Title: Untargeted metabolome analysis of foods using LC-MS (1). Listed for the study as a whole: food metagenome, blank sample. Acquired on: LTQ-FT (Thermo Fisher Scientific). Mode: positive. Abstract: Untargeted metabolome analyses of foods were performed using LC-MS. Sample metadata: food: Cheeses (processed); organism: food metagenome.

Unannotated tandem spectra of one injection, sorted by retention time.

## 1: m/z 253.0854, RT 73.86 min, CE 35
151.060 999
237.916 274
225.246 173
235.088 79
128.975 71
197.019 65
181.792 36
210.127 33
151.999 31
180.143 30
139.103 27
239.223 26
164.834 20

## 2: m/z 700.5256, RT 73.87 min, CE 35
364.407 999
365.393 475
337.270 208
683.674 154
682.806 115
363.762 88
338.314 68
388.435 46
640.391 44
635.720 34
390.163 31
523.627 31
559.486 28
367.171 27
567.637 21

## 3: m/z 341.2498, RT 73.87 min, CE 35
323.240 999
247.148 32
189.144 21

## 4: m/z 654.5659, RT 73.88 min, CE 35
549.458 999
355.337 765
409.391 409
383.444 169
637.520 150
562.842 86
597.711 75
469.068 67
568.463 65
521.514 63
567.518 54
381.292 52
563.607 51
475.362 46
450.417 42
397.174 37
619.158 35
556.419 30
412.104 27
527.965 27
495.442 25
492.140 22

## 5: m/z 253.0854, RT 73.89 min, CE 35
150.923 999
225.110 423
238.119 181
152.003 139
129.009 99
197.237 86
166.946 61
234.120 60
185.082 52
209.182 51
179.166 44
194.152 33
211.012 27
251.084 25
106.988 22

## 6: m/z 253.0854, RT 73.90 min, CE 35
150.946 999
152.023 383
238.075 171
239.057 152
186.099 146
225.065 109
236.288 103
240.269 88
248.196 82
197.149 72
225.960 65
207.013 64
217.114 63
185.084 62
135.154 60
155.114 54
180.116 52
175.963 52
183.064 46
178.954 39

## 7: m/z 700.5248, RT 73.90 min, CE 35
364.284 999
365.295 312
337.388 212
682.621 84
683.710 74
338.391 59
662.892 25
339.331 20

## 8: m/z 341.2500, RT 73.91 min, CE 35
323.244 999
297.044 46
305.252 34
189.064 30
298.986 28
123.038 25

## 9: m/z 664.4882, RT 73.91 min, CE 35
523.488 999
604.222 238
290.987 69
647.122 61
545.282 60
222.805 55
592.130 52

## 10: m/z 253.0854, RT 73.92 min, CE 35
150.971 999
225.121 314
235.201 206
238.225 85
152.016 84
251.224 76
129.037 64
196.964 59
191.246 58
194.907 46
226.221 29
166.934 27
152.902 25
139.092 25
221.950 20

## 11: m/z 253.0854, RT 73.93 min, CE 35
151.029 999
239.053 343
152.078 230
225.052 160
238.121 111
226.175 108
129.123 92
247.934 70
212.231 53
130.043 39
197.060 37
195.239 27
219.098 27
236.114 26
240.039 24
153.090 24
168.080 24

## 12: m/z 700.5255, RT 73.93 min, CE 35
364.356 999
365.433 408
337.284 166
682.504 80
683.615 79
676.326 27
437.440 23

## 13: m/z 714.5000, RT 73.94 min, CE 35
573.519 999
634.095 132
480.928 75
626.980 47
328.086 41
696.722 31
378.151 26
463.950 26
606.689 25
624.370 23
445.349 20

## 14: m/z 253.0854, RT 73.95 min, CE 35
150.976 999
152.053 339
238.189 216
208.187 130
236.212 126
235.136 116
225.170 87
183.086 73
195.034 69
239.082 68
128.979 57
161.103 57
226.135 57
152.912 54
165.147 49
207.160 46
206.045 45
107.983 39
160.040 33
198.175 33
140.952 32
130.080 31

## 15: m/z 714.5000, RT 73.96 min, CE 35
573.548 999
627.532 94
696.407 75
577.750 71
453.107 68
676.723 56
354.854 51
350.746 46
534.409 41
351.368 32
639.373 26

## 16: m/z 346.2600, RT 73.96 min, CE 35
310.068 999
241.148 859
275.257 795
329.285 648
315.162 481
193.187 417
205.207 351
248.904 308
270.763 291
296.926 277
169.091 273
266.838 273
164.961 272
220.826 254
237.116 226
311.087 137
190.799 127
98.955 122
227.056 120
212.917 116
137.072 95
137.977 92

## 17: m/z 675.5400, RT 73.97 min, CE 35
657.320 999
664.520 834
638.891 635
570.125 576
513.511 566
666.353 500
647.441 443
640.302 427
578.514 327
485.022 210
564.702 180
436.374 165
637.126 165
668.113 160
504.378 143
499.565 140
545.676 139
462.893 115
546.627 107
495.303 100
397.808 100
257.184 86

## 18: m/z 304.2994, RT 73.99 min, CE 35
287.271 999
268.918 492
205.153 371
262.916 318
90.958 300
103.993 211

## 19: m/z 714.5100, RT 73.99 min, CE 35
573.502 999
703.649 93
702.169 54
627.567 51
605.324 37
696.252 31
365.104 25

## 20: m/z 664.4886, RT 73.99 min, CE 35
523.570 999
569.024 343
647.337 158
285.215 106
349.298 100
500.314 68
618.466 64
533.410 39
620.146 25

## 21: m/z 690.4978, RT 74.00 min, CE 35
549.443 999
564.169 57
645.050 42
671.500 37
654.560 32
601.630 29
585.997 28
550.070 26
535.820 23
633.170 22

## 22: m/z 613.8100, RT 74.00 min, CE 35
595.561 999
487.814 439
564.670 298
280.980 235
579.292 226
554.394 220
353.023 209
333.321 205
221.063 202
531.077 197
507.254 181
325.306 165
318.013 102
295.279 81

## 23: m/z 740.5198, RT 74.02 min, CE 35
600.583 999
599.696 39
435.429 22

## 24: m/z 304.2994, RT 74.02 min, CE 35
91.014 999
262.929 686
287.079 513
175.185 503
218.909 289
169.174 238
286.163 237
295.343 192
272.306 145
283.808 125
274.137 118
242.248 111
263.835 111
175.902 109
109.136 106
269.019 100
161.987 85
251.278 69
239.962 60
259.141 57
225.172 51
199.156 51

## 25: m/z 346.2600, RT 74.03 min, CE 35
328.320 999
329.000 580
257.052 563
311.032 536
210.929 255
133.003 249
293.146 231
288.250 210
295.210 187
273.117 181
161.187 165
249.129 134
155.056 125
222.993 115
181.131 100
191.133 99
221.953 92
297.172 86
269.255 82
150.982 79
214.063 72
159.938 65

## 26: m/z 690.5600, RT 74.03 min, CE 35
549.556 999
482.677 77
550.392 76
672.478 53
474.872 48
548.122 43
424.473 32
623.401 27
386.468 22

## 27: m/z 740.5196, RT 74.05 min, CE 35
599.536 999

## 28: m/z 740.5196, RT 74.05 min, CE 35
600.659 999
599.974 257
493.295 20

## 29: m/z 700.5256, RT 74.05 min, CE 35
364.362 999
337.386 238
682.588 137
559.637 22

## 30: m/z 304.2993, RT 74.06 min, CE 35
212.230 999
90.978 52
